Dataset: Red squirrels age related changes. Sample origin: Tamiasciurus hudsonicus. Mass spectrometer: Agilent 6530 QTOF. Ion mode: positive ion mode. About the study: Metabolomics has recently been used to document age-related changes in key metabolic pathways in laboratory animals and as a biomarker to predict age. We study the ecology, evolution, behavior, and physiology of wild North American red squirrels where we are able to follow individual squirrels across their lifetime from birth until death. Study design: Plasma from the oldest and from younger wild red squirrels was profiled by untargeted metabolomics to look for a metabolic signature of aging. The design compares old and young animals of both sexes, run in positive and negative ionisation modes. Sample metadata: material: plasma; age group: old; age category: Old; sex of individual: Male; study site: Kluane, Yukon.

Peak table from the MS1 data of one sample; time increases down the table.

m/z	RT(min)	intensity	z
149.003	13.22	3.1e3	-
331.205	13.27	3.0e3	1
155.108	13.33	3.2e3	-
177.089	13.34	3.9e3	-
203.104	13.35	5.8e3	1
181.122	13.36	5.3e3	-
258.111	13.44	3.7e3	-
236.129	13.45	5.6e3	-
423.123	13.47	1.6e4	2
190.126	13.48	1.9e4	1
226.106	13.50	3.9e3	-
287.176	13.50	3.3e3	1
383.185	13.54	3.8e3	-
97.969	13.56	5.4e3	-
389.230	13.58	4.5e3	-
361.202	13.60	9.9e3	1
308.222	13.62	6.6e3	-
195.103	13.68	2.9e3	-
173.118	13.69	3.2e3	-
236.072	13.70	1.4e4	-
214.089	13.70	1.0e4	1
223.131	13.70	4.7e3	-
194.080	13.71	3.7e3	-
246.022	13.73	1.6e4	1
230.050	13.73	1.6e4	-
151.076	13.73	1.3e4	1
277.041	13.73	1.2e4	1
380.118	13.73	9.9e3	1
190.563	13.73	6.8e3	-
276.052	13.73	6.8e3	-
235.029	13.73	6.8e3	-
116.052	13.73	6.6e3	-
287.048	13.73	5.7e3	-
357.129	13.73	5.5e3	1
139.019	13.73	5.3e3	-
317.068	13.73	4.7e3	-
396.090	13.73	4.6e3	1
260.076	13.73	4.3e3	-
289.052	13.73	3.6e3	1
441.115	13.73	3.3e3	2
395.082	13.73	2.9e3	-
339.091	13.74	1.1e4	1
136.042	13.74	6.9e3	-
189.023	13.74	5.4e3	1
440.117	13.74	5.3e3	2
421.131	13.74	4.2e3	2
271.078	13.74	3.4e3	1
355.062	13.74	2.9e3	-
196.113	13.75	1.3e4	-
281.137	13.75	8.7e3	1
97.989	13.75	8.6e3	-
253.066	13.75	4.8e3	1
209.116	13.76	6.7e3	-
344.233	13.77	3.5e3	-
335.202	13.91	3.5e3	-
203.128	13.93	1.3e4	1
260.259	13.93	7.5e3	1
423.120	13.94	1.1e4	2
265.144	13.98	3.6e3	1
287.127	14.00	3.6e3	-
211.131	14.03	7.2e3	1
747.409	14.04	1.5e4	1
447.169	14.04	3.8e3	1
488.197	14.04	2.9e3	-
504.169	14.05	3.5e3	1
188.201	14.13	4.9e3	1
315.138	14.16	3.5e3	1
194.082	14.21	5.2e3	-
421.133	14.30	3.7e3	2
155.107	14.33	7.2e3	-
187.134	14.33	6.6e3	-
209.116	14.33	1.0e4	-
237.112	14.35	5.4e3	-
223.130	14.35	4.2e3	-
252.158	14.36	4.6e3	-
230.176	14.37	3.7e3	-
248.168	14.38	1.3e4	-
231.143	14.38	3.2e3	-
139.112	14.42	3.2e3	-
211.131	14.43	5.6e3	-
163.112	14.46	1.2e4	-
305.224	14.47	3.3e3	-
438.125	14.60	6.1e3	2
213.146	14.60	4.8e3	-
393.228	14.64	3.3e3	-
214.180	14.66	6.6e3	1
268.189	14.66	6.1e3	1
439.131	14.66	3.4e3	-
236.163	14.67	4.2e3	-
263.126	14.69	2.9e3	-
261.111	14.72	1.2e4	1
182.985	14.74	1.1e4	-
358.260	14.78	1.2e4	1
107.029	14.79	3.4e3	-
191.164	14.80	4.8e3	-
223.098	14.82	1.4e4	-
205.089	14.82	3.1e3	-
115.112	14.82	3.0e3	-
59.050	14.83	4.1e3	-
405.252	14.84	1.1e4	1
119.051	14.84	3.7e3	1
383.268	14.84	3.6e3	1
74.097	14.85	3.2e3	-
216.196	14.86	5.8e3	1
238.178	14.87	5.7e3	-
255.117	14.93	4.3e3	-
650.183	14.98	3.4e3	1
464.243	15.00	9.0e3	1
209.117	15.00	7.0e3	-
422.129	15.00	3.8e3	2
267.207	15.04	4.8e3	1
239.127	15.09	1.3e4	1
199.134	15.10	6.1e3	-
233.151	15.13	6.5e3	-
363.227	15.13	4.3e3	1
245.079	15.16	1.9e4	1
177.055	15.17	6.4e3	1
223.102	15.17	3.6e3	-
464.245	15.18	4.9e3	-
548.316	15.22	5.8e3	1
301.216	15.22	4.6e3	-
347.187	15.22	4.3e3	1
253.142	15.23	1.7e4	1
213.148	15.23	9.0e3	1
230.097	15.23	5.6e3	-
149.005	15.23	2.9e3	-
155.571	15.23	2.9e3	-
430.127	15.24	4.8e3	2
369.156	15.33	3.3e3	-
293.175	15.33	3.0e3	1
362.254	15.34	7.5e3	-
422.131	15.35	3.5e3	2
255.158	15.45	5.0e3	1
512.270	15.47	4.0e3	1
328.249	15.49	1.9e4	1
349.216	15.50	6.3e3	1
149.004	15.50	3.2e3	-
369.205	15.61	1.1e4	1
315.135	15.61	9.9e3	1
225.147	15.64	3.1e3	-
142.966	15.67	5.6e3	-
265.176	15.70	4.5e3	1
786.156	15.72	5.3e3	1
251.127	15.73	7.7e3	1
142.967	15.73	4.4e3	-
258.114	15.74	2.9e3	-
664.195	15.76	2.9e3	1
377.243	15.78	5.6e3	1
678.178	15.78	3.1e3	1
172.977	15.80	1.3e4	-
316.138	15.80	3.2e3	-
315.135	15.81	1.3e4	1
142.966	15.81	5.3e3	-
337.118	15.81	4.8e3	1
235.165	15.84	5.4e3	1
786.156	15.88	6.4e3	1
359.198	15.91	1.2e4	1
143.963	15.93	6.2e3	-
255.160	15.94	1.5e4	1
274.184	15.94	1.2e4	-
272.186	15.94	4.6e3	1
226.180	16.00	1.9e4	1
223.134	16.06	6.5e3	-
301.143	16.07	1.1e4	1
245.116	16.07	5.3e3	-
279.161	16.07	4.6e3	-
296.188	16.07	3.5e3	-
255.163	16.10	4.9e3	-
277.143	16.11	6.4e3	1
207.136	16.14	3.6e3	-
664.198	16.15	3.6e3	1
237.147	16.16	7.5e3	1
274.184	16.21	3.4e3	-
348.276	16.29	4.7e3	-
250.178	16.30	1.7e4	1
229.198	16.31	5.6e3	-
143.960	16.36	6.4e3	-
515.298	16.36	3.1e3	1
618.156	16.37	1.1e4	1
777.693	16.40	9.6e3	1
97.969	16.46	6.2e3	-
530.305	16.46	4.5e3	1
301.216	16.47	8.1e3	1
230.097	16.47	5.7e3	1
357.205	16.47	5.5e3	1
317.211	16.48	3.4e3	1
269.132	16.52	2.9e3	-
143.993	16.54	3.0e3	-
445.132	16.54	6.5e3	2
211.133	16.54	3.0e3	-
478.260	16.56	3.0e3	-
277.181	16.57	1.8e4	1
299.164	16.57	1.1e4	1
193.121	16.58	3.4e3	-
239.130	16.63	3.1e3	-
387.181	16.64	1.1e4	1
404.208	16.64	6.8e3	1
158.008	16.64	3.4e3	-
290.211	16.65	4.9e3	-
330.264	16.65	3.6e3	-
393.225	16.66	3.0e3	-
223.167	16.69	7.4e3	-
143.959	16.69	6.7e3	-
446.140	16.70	6.6e3	2
323.183	16.71	1.2e4	1
227.164	16.72	8.4e3	1
237.152	16.72	6.0e3	-
253.143	16.72	4.8e3	-
139.966	16.72	3.1e3	-
195.138	16.73	1.0e4	1
235.132	16.73	5.7e3	1
213.148	16.73	4.0e3	-
263.127	16.75	1.3e4	1
271.089	16.75	4.8e3	1
224.111	16.76	3.5e3	-
240.069	16.76	3.4e3	-
194.118	16.77	1.1e4	-
401.247	16.78	3.2e3	1
223.166	16.79	1.5e4	-
393.226	16.79	3.3e3	-
201.185	16.81	5.9e3	-
143.961	16.82	7.0e3	-
197.095	16.83	3.4e3	-
279.158	16.88	5.4e3	1
680.004	16.89	3.4e3	3
257.116	16.89	6.2e3	1
235.135	16.89	4.8e3	-
227.096	16.93	5.7e3	-
201.185	16.94	5.6e3	1
183.174	16.94	3.3e3	1
353.231	16.95	1.9e4	1
295.226	16.95	5.9e3	1
285.183	16.95	4.7e3	1
263.200	16.96	4.9e3	1
185.105	16.96	3.4e3	2
438.141	16.99	4.5e3	2
438.143	17.00	5.7e3	2
367.178	17.02	6.5e3	1
313.182	17.04	5.0e3	1
303.232	17.04	3.6e3	1
409.177	17.05	5.5e3	1
324.244	17.07	9.2e3	1
359.220	17.08	6.1e3	1
162.626	17.09	5.9e3	2
351.214	17.09	2.9e3	-
267.158	17.10	7.1e3	-
287.126	17.12	1.2e4	1
269.209	17.12	3.5e3	-
282.172	17.12	3.3e3	-
309.204	17.13	1.3e4	1
265.147	17.13	6.6e3	-
247.134	17.13	6.5e3	1
287.221	17.13	5.8e3	1
289.142	17.13	4.7e3	1
143.963	17.15	6.3e3	-
223.166	17.17	1.1e4	-
299.201	17.17	6.2e3	-
201.185	17.17	6.0e3	1
257.172	17.17	4.2e3	-
317.211	17.18	4.7e3	1
347.222	17.18	3.9e3	-
274.275	17.19	1.3e4	1
369.204	17.19	3.2e3	1
183.174	17.19	3.1e3	-
259.096	17.21	3.2e3	-
354.234	17.22	3.4e3	-
239.163	17.24	5.2e3	1
325.200	17.24	8.6e3	-
199.169	17.24	3.4e3	-
249.185	17.24	3.4e3	-
276.200	17.26	1.8e4	1
514.284	17.26	5.3e3	1
143.960	17.27	7.0e3	-
207.136	17.28	3.5e3	-
193.123	17.30	3.1e3	-
351.215	17.31	2.9e3	-
110.009	17.32	4.6e3	-
349.201	17.34	3.2e3	-
371.185	17.34	2.9e3	-
213.150	17.36	4.7e3	-
143.999	17.36	3.0e3	-
335.188	17.37	3.8e3	-
235.135	17.38	5.6e3	-
253.143	17.44	6.2e3	-
359.221	17.44	4.6e3	1
283.176	17.46	3.4e3	-
201.185	17.47	6.1e3	1
311.187	17.48	1.6e4	1
183.174	17.48	4.4e3	-
223.167	17.49	1.5e4	-
230.249	17.49	5.4e3	1
273.104	17.50	4.0e3	-
143.996	17.50	3.1e3	-
214.253	17.51	5.1e3	1
158.055	17.54	1.4e4	2
149.060	17.54	1.1e4	1
279.056	17.54	5.6e3	1
234.589	17.54	5.3e3	2
217.085	17.54	4.6e3	-
357.207	17.56	2.9e3	1
277.181	17.59	4.5e3	-
249.148	17.59	3.8e3	-
290.269	17.60	4.2e3	-
143.961	17.61	7.6e3	-
386.290	17.62	7.3e3	-
274.274	17.62	3.0e3	1
168.983	17.63	3.1e3	-
271.227	17.64	9.6e3	1
390.286	17.64	8.3e3	1
140.994	17.64	2.9e3	-
311.220	17.64	1.6e4	1
253.216	17.64	7.1e3	-
255.159	17.64	3.0e3	-
289.235	17.64	2.8e3	-
251.163	17.70	3.1e3	-
172.170	17.72	1.0e4	1
648.169	17.72	5.9e3	1
249.183	17.73	5.1e3	1
307.189	17.73	4.3e3	-
167.013	17.76	6.8e3	-
349.201	17.79	3.6e3	1
309.206	17.79	3.4e3	1
274.092	17.80	6.3e3	-
355.191	17.81	4.7e3	1
315.198	17.82	4.1e3	1
344.281	17.84	1.0e4	1
295.194	17.84	5.4e3	-
279.102	17.84	3.4e3	1
335.222	17.84	3.4e3	1
317.205	17.85	5.9e3	1
273.182	17.85	3.3e3	-
349.205	17.85	3.1e3	1
357.205	17.87	7.1e3	1
140.993	17.89	3.0e3	-
143.996	17.91	2.9e3	-
126.978	17.94	8.9e3	-
550.314	17.94	6.5e3	1
123.004	17.95	3.1e3	-
660.168	17.96	3.0e3	-
291.158	17.97	1.9e4	1
269.176	17.97	7.6e3	1
251.164	17.97	6.3e3	-
331.224	17.97	3.4e3	-
186.985	17.97	3.0e3	-
344.227	17.99	6.7e3	-
221.152	17.99	2.9e3	-
529.314	18.02	1.2e4	1
435.289	18.02	3.9e3	1
834.558	18.02	3.1e3	2
659.659	18.03	4.8e3	2
822.071	18.03	3.9e3	-
820.331	18.04	1.8e4	-
828.314	18.04	1.3e4	2
816.827	18.04	8.8e3	-
660.058	18.04	8.3e3	-
659.858	18.04	7.7e3	1
519.330	18.04	6.2e3	1
660.254	18.04	6.1e3	-
660.457	18.04	4.4e3	-
479.338	18.04	3.7e3	-
817.551	18.04	3.2e3	-
663.451	18.04	3.0e3	1
824.323	18.04	1.4e4	-
828.565	18.04	1.4e4	2
409.259	18.04	5.5e3	1
828.065	18.04	5.5e3	-
368.280	18.04	4.8e3	-
663.252	18.04	3.7e3	-
834.058	18.04	3.7e3	1
646.185	18.05	6.3e3	-
663.053	18.05	3.3e3	-
356.280	18.06	8.0e3	-
572.296	18.07	3.9e3	1
550.315	18.09	7.4e3	-
231.137	18.11	3.5e3	1
229.087	18.12	7.3e3	-
351.216	18.12	7.2e3	1
344.281	18.14	5.2e3	-
143.960	18.14	7.3e3	-
267.160	18.14	4.2e3	-
618.383	18.15	4.8e3	1
240.165	18.15	4.6e3	-
552.330	18.15	3.8e3	-
241.178	18.15	3.0e3	-
281.175	18.16	3.8e3	-
213.184	18.16	3.0e3	-
309.204	18.17	1.1e4	1
116.986	18.18	4.5e3	-
140.990	18.21	3.0e3	-
353.230	18.23	3.2e3	-
297.188	18.25	5.3e3	1
225.148	18.25	3.8e3	-
355.191	18.26	4.3e3	1
343.225	18.27	4.0e3	-
683.125	18.28	2.8e3	1
357.206	18.30	7.3e3	1
237.151	18.30	4.6e3	-
267.164	18.31	3.5e3	-
155.142	18.31	3.4e3	-
279.159	18.31	3.1e3	-
